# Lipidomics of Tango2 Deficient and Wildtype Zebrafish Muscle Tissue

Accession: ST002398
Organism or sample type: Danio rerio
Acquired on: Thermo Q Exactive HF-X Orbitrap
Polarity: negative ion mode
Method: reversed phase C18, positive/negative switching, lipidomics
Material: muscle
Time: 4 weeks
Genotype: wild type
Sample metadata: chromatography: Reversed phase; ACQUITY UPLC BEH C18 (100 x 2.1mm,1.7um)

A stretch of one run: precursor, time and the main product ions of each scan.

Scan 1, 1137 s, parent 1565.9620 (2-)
|m/z|intensité|
|---|---|
|109.4909|3127|
|171.7279|3188|
|598.1321|3259|
|710.7595|10000|
|1254.8226|3828|

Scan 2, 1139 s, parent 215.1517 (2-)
|m/z|intensité|
|---|---|
|125.8724|10000|
|126.8803|938|
|157.8627|3003|
|182.8599|1345|
|194.9873|490|

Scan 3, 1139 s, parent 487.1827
|m/z|intensité|
|---|---|
|60.9263|1809|
|73.0397|6304|
|85.0399|749|
|110.1290|693|
|173.0580|980|
|215.0571|4199|
|215.0834|5737|
|259.1068|10000|
|358.9936|731|
|487.1840|6992|

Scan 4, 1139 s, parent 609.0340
|m/z|intensité|
|---|---|
|50.9445|401|
|60.6010|612|
|88.4075|423|
|92.5950|474|
|129.5748|479|
|214.4751|557|
|218.6472|1455|
|218.6727|949|
|609.0328|10000|

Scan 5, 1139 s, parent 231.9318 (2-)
|m/z|intensité|
|---|---|
|99.9249|9443|
|115.9199|6191|
|116.9277|4829|
|127.8695|10000|
|129.9360|4009|
|143.9516|4556|
|175.9413|8838|
|181.8968|5122|
|186.9341|4731|
|187.9417|5337|

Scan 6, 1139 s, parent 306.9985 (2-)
|m/z|intensité|
|---|---|
|60.6575|388|
|137.4828|285|
|169.5902|298|
|214.9257|418|
|217.2669|2070|
|240.9903|336|
|266.9864|619|
|286.9923|2491|
|301.6996|289|
|306.9998|10000|

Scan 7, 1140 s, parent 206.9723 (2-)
|m/z|intensité|
|---|---|
|75.0023|613|
|118.9922|5039|
|125.8724|1445|
|127.8694|2717|
|159.8594|753|
|162.8386|1057|
|162.9824|10000|
|163.8466|1199|
|174.8605|728|
|206.9717|2673|

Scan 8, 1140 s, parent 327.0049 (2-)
|m/z|intensité|
|---|---|
|51.6264|177|
|60.9421|371|
|61.7599|184|
|73.6681|184|
|140.8007|185|
|240.9886|236|
|286.9931|834|
|301.7111|305|
|307.0000|2301|
|327.0053|10000|

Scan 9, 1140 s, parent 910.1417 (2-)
|m/z|intensité|
|---|---|
|66.7746|929|
|69.1749|751|
|143.8036|770|
|188.3800|827|
|215.2210|10000|
|301.7060|1388|
|317.3834|864|

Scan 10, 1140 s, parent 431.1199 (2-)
|m/z|intensité|
|---|---|
|56.1431|882|
|60.7579|1280|
|173.0585|4269|
|199.0379|7825|
|215.9250|1967|
|215.9509|5357|
|231.0752|10000|
|390.9970|1375|
|411.0032|2692|
|431.1181|1429|

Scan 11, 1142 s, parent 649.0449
|m/z|intensité|
|---|---|
|60.9451|360|
|213.0155|346|
|215.0134|1763|
|215.0396|585|
|347.0131|327|
|367.0200|256|
|435.0239|1938|
|521.0242|190|
|629.0428|390|
|649.0458|10000|

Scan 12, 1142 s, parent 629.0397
|m/z|intensité|
|---|---|
|109.9577|166|
|218.0945|692|
|292.3610|139|
|300.9474|138|
|481.0122|212|
|609.0363|258|
|629.0397|10000|

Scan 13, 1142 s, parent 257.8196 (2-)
|m/z|intensité|
|---|---|
|219.8455|4719|
|221.8425|10000|

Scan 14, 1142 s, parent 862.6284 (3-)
|m/z|intensité|
|---|---|
|251.2354|7183|
|701.6062|10000|
|1386.3550|7977|
|1431.2421|7135|

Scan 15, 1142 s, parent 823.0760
|m/z|intensité|
|---|---|
|60.9369|10000|
|211.2229|3479|
|336.0858|3755|
|534.3559|4082|
|701.6277|5664|

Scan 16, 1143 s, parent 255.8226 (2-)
|m/z|intensité|
|---|---|
|219.8454|10000|

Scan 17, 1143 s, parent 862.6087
|m/z|intensité|
|---|---|
|128.0214|1826|
|189.1002|2037|
|213.0149|2832|
|219.0645|10000|
|360.3701|2419|
|593.6799|2147|
|706.7217|2436|

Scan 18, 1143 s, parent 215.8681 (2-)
|m/z|intensité|
|---|---|
|125.8725|10000|
|126.8805|833|
|157.8625|3240|

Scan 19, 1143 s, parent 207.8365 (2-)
|m/z|intensité|
|---|---|
|125.8724|5342|
|127.8695|10000|
|157.8626|1240|
|159.8596|2681|
|162.8386|3979|
|163.8464|3962|
|163.9860|540|
|207.8366|415|

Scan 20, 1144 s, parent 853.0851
|m/z|intensité|
|---|---|
|60.9411|2742|
|84.0574|983|
|140.0749|873|
|213.0151|1412|
|503.8630|983|
|701.3004|1344|
|853.0889|10000|

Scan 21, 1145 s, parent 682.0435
|m/z|intensité|
|---|---|
|60.9389|896|
|143.0108|2152|
|213.0144|3809|
|229.0102|546|
|239.0133|476|
|301.7023|1201|
|453.0336|10000|
|649.0475|475|
|650.0532|898|
|682.0422|5884|

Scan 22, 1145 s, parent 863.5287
|m/z|intensité|
|---|---|
|140.9344|4982|
|169.8764|6290|
|173.2166|4951|
|213.0143|10000|
|322.9865|4726|
|563.3492|5531|
|623.3300|5328|

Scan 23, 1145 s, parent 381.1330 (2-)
|m/z|intensité|
|---|---|
|60.5978|709|
|117.5622|427|
|154.0532|1057|
|208.0750|1257|
|218.7284|2091|
|240.0663|973|
|301.6586|489|
|340.9866|887|
|361.0038|646|
|381.1342|10000|

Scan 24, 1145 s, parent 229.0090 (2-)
|m/z|intensité|
|---|---|
|80.9158|2397|
|100.9250|207|
|125.8725|756|
|181.8972|812|
|182.9540|331|
|202.8871|247|
|204.8845|277|
|209.0033|258|
|218.7273|359|
|229.0098|10000|

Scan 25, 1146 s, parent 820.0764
|m/z|intensité|
|---|---|
|60.0313|1410|
|60.9403|4299|
|123.0363|1896|
|183.0375|1356|
|301.7091|3110|
|333.9870|1383|
|702.2811|2769|
|785.4540|1534|
|820.0748|10000|

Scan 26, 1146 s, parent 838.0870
|m/z|intensité|
|---|---|
|60.0741|3911|
|60.9414|7886|
|175.8819|3577|
|702.2176|7168|
|838.0886|10000|

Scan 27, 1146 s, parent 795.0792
|m/z|intensité|
|---|---|
|60.9408|8369|
|107.1174|2568|
|162.1072|2781|
|213.0139|3877|
|221.0465|2900|
|564.0682|2773|
|689.0923|3147|
|702.8629|4548|
|795.0786|10000|

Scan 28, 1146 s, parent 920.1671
|m/z|intensité|
|---|---|
|66.5397|3499|
|68.6419|3083|
|109.5915|2937|
|207.2909|3787|
|301.7101|6455|
|704.2724|10000|
|709.7350|3718|

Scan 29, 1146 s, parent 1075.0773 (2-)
|m/z|intensité|
|---|---|
|91.9246|5830|
|148.9316|5640|
|157.6257|5420|
|214.3317|5210|
|256.9034|6353|
|277.6091|5659|
|344.7539|6704|
|395.7668|6157|
|704.3494|10000|
|991.9575|6250|

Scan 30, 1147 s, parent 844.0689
|m/z|intensité|
|---|---|
|89.9114|1003|
|96.9401|1070|
|200.7845|1135|
|215.9102|10000|
|248.7200|1212|
|504.8088|1317|
|844.0782|2554|

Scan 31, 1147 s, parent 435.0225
|m/z|intensité|
|---|---|
|146.9599|62|
|174.9553|51|
|327.0074|220|
|347.0117|201|
|367.0184|63|
|374.9846|59|
|415.0210|220|
|435.0232|10000|

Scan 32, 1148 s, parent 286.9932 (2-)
|m/z|intensité|
|---|---|
|55.5880|274|
|58.0287|273|
|60.9477|484|
|73.0397|329|
|226.9932|272|
|236.9958|654|
|238.9928|300|
|266.9846|1547|
|286.9930|10000|
|301.7098|750|

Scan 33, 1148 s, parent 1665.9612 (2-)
|m/z|intensité|
|---|---|
|175.9660|1608|
|217.3358|4380|
|217.3613|10000|
|287.4011|1830|
|337.1488|1956|
|463.4190|1948|
|468.7052|1913|
|789.1661|2275|
|971.5685|2573|

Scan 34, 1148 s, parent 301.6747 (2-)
|m/z|intensité|
|---|---|
|60.6515|2771|
|68.0825|1378|
|130.8038|1467|
|147.3567|1368|
|217.3414|10000|
|221.8428|3416|
|223.8394|2837|
|262.8835|2935|
|263.8905|7441|
|265.8878|5127|

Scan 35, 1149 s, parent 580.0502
|m/z|intensité|
|---|---|
|57.0661|78|
|84.8746|67|
|113.0716|82|
|173.9494|79|
|367.0353|849|
|471.0323|91|
|491.0469|143|
|559.0386|126|
|560.0419|156|
|580.0503|10000|

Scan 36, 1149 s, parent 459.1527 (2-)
|m/z|intensité|
|---|---|
|60.5892|451|
|84.6187|410|
|219.0760|958|
|219.1006|743|
|245.0910|10000|
|459.1505|2761|

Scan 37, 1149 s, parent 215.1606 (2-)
|m/z|intensité|
|---|---|
|122.8930|436|
|125.8724|10000|
|126.8801|665|
|157.8625|3064|
|182.8595|840|
|194.9872|432|

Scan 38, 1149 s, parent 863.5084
|m/z|intensité|
|---|---|
|60.9435|3782|
|60.9468|9734|
|167.8535|3639|
|213.0141|8474|
|276.0698|4017|
|287.7370|3205|
|710.8617|10000|

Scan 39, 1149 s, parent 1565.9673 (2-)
|m/z|intensité|
|---|---|
|156.8453|3887|
|448.2169|3357|
|660.3404|3274|
|710.9719|6416|
|711.1007|10000|
|875.7044|4001|
|1280.8676|3818|
|1316.7356|3354|
|1405.9661|4585|
|1582.1025|3376|

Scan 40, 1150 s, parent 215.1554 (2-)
|m/z|intensité|
|---|---|
|125.8725|10000|
|126.8802|751|
|157.8625|3193|
|182.8596|1270|
|194.9882|535|

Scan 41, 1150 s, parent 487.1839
|m/z|intensité|
|---|---|
|73.0398|7212|
|85.0398|909|
|86.0014|541|
|139.0794|588|
|143.9377|638|
|151.1758|616|
|173.0584|883|
|259.1068|10000|
|466.9957|1016|
|487.1826|6265|

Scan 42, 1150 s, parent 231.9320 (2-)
|m/z|intensité|
|---|---|
|99.9249|9468|
|100.9326|4023|
|115.9199|7363|
|116.9279|4741|
|127.8695|10000|
|129.9357|3882|
|175.9415|9736|
|181.8976|6235|
|186.9343|4609|
|187.9419|5884|

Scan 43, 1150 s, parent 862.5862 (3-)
|m/z|intensité|
|---|---|
|217.2664|10000|
|301.6620|2088|
|337.6053|1895|
|823.5154|1886|
|1083.0760|1923|
|1175.7377|1974|
|1346.0067|1736|
|2440.9646|1998|

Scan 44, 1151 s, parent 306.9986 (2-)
|m/z|intensité|
|---|---|
|60.6560|455|
|79.5025|284|
|94.8553|276|
|96.9591|331|
|214.9261|454|
|217.2504|980|
|217.2778|923|
|266.9873|529|
|286.9921|2722|
|306.9996|10000|

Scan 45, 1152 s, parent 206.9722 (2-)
|m/z|intensité|
|---|---|
|118.9922|5225|
|125.8724|2046|
|127.8695|3560|
|159.8595|834|
|162.8386|1342|
|162.9824|10000|
|163.8464|1467|
|174.8604|699|
|206.9720|2800|
|215.2294|951|

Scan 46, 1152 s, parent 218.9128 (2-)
|m/z|intensité|
|---|---|
|61.9872|2915|
|127.8691|3221|
|129.8664|4815|
|160.8412|3466|
|174.9896|10000|
|175.0370|3081|
|198.9818|4082|
|199.0001|2604|
|201.8356|7346|
|217.0031|8472|

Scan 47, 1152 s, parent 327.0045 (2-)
|m/z|intensité|
|---|---|
|53.2268|194|
|60.5882|323|
|69.4500|180|
|80.1949|186|
|82.8882|183|
|94.5363|248|
|219.0264|742|
|286.9914|927|
|307.0005|2576|
|327.0051|10000|

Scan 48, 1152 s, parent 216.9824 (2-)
|m/z|intensité|
|---|---|
|61.9872|717|
|80.9156|670|
|125.8723|977|
|126.8726|570|
|127.8695|10000|
|145.0261|1260|
|159.8595|2698|
|170.8868|812|
|172.9927|2454|
|219.0201|911|

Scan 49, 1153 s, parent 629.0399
|m/z|intensité|
|---|---|
|88.8952|133|
|176.9759|130|
|218.0877|464|
|218.1135|380|
|299.3170|133|
|319.1433|141|
|481.0074|243|
|547.9288|179|
|609.0299|227|
|629.0388|10000|

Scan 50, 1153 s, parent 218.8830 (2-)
|m/z|intensité|
|---|---|
|61.9873|2649|
|129.8664|3946|
|160.8419|3148|
|174.9897|6694|
|175.0372|2513|
|184.8761|2471|
|198.9826|3196|
|201.8350|5948|
|202.8879|2601|
|215.9428|10000|

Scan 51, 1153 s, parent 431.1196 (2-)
|m/z|intensité|
|---|---|
|60.7545|1222|
|77.2504|626|
|173.0576|4202|
|199.0373|7415|
|215.9451|6270|
|231.0108|658|
|231.0753|10000|
|390.9965|1033|
|411.0068|2076|
|431.1201|1286|

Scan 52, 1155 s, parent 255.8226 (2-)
|m/z|intensité|
|---|---|
|219.8455|10000|

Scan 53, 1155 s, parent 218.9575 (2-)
|m/z|intensité|
|---|---|
|61.9872|5034|
|127.8697|3257|
|129.8667|7592|
|160.8417|5484|
|174.9898|10000|
|175.0372|3842|
|198.9821|4381|
|201.8346|8873|
|201.8786|4194|
|202.8875|3922|

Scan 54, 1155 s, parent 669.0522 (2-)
|m/z|intensité|
|---|---|
|50.9503|3171|
|60.9358|10000|
|82.4533|3464|
|203.4064|3513|
|223.9889|3467|
|255.0900|3403|
|301.6562|8428|
|669.0493|8994|

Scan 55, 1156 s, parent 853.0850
|m/z|intensité|
|---|---|
|60.9378|1077|
|60.9409|2190|
|213.0139|2411|
|528.2909|956|
|853.0911|10000|

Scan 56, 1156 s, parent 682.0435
|m/z|intensité|
|---|---|
|143.0107|2428|
|213.0147|4072|
|218.0077|1087|
|218.0335|1349|
|229.0094|739|
|239.0112|704|
|453.0334|10000|
|637.8843|550|
|650.0505|1123|
|682.0432|5259|

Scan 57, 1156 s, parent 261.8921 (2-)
|m/z|intensité|
|---|---|
|160.8412|1742|
|210.8927|1182|
|219.2946|1241|
|219.8454|10000|
|223.8395|4946|
|228.9023|2360|
|242.9179|1987|
|246.8694|3752|
|261.8929|5356|
|279.8563|2156|

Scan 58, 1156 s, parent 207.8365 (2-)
|m/z|intensité|
|---|---|
|125.8725|5420|
|127.8695|10000|
|157.8624|1490|
|159.8596|2524|
|162.8386|4363|
|163.8465|4160|
|163.9857|479|
|207.8389|465|

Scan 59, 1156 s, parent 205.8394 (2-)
|m/z|intensité|
|---|---|
|125.8725|10000|
|157.8626|2583|
|160.8416|2874|
|161.8495|2688|

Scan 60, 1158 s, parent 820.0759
|m/z|intensité|
|---|---|
|60.9387|1371|
|60.9416|713|
|276.3175|671|
|701.8400|1161|
|820.0751|10000|
